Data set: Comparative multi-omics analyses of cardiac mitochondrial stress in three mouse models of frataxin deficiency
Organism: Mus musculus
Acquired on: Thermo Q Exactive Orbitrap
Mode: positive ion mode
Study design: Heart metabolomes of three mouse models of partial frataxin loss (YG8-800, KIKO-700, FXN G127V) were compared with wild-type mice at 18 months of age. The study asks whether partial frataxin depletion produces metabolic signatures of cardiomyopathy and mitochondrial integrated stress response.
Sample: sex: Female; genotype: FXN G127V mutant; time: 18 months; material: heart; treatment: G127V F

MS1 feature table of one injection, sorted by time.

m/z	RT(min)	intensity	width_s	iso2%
156.066	10.31	4.7e4	9	-
342.140	10.31	4.4e4	7	-
211.097	10.31	4.2e4	7	-
269.107	10.31	4.1e4	12	-
89.115	10.31	3.7e4	10	-
85.028	10.31	3.2e4	7	-
282.119	10.33	2.3e5	11	-
610.086	10.33	1.6e5	5	-
735.101	10.33	1.3e5	5	-
158.081	10.33	1.2e5	17	-
192.087	10.33	6.4e4	7	-
182.093	10.33	6.3e4	11	-
525.044	10.33	6.0e4	11	-
164.144	10.33	5.8e4	11	-
169.097	10.33	5.8e4	13	-
164.136	10.33	5.7e4	10	-
116.107	10.33	5.4e4	26	-
184.097	10.33	5.2e4	14	-
150.078	10.33	5.1e4	5	-
172.116	10.33	3.6e4	11	-
178.086	10.33	3.4e4	12	-
387.037	10.35	1.3e5	5	-
264.108	10.35	1.3e5	10	-
398.021	10.35	1.2e5	18	-
186.185	10.35	9.3e4	13	-
199.119	10.35	7.9e4	8	-
218.103	10.35	7.6e4	17	-
259.093	10.35	5.8e4	5	-
219.098	10.37	1.3e5	7	-
169.080	10.37	1.1e5	19	-
120.056	10.37	7.4e4	24	-
759.222	10.37	7.0e4	14	-
131.118	10.37	6.9e4	6	-
159.100	10.37	4.3e4	15	-
294.228	10.37	2.8e4	11	-
349.118	10.39	1.4e5	10	-
322.107	10.39	1.3e5	10	-
279.094	10.39	1.0e5	6	-
345.078	10.39	9.0e4	11	-
684.203	10.39	8.0e4	4	-
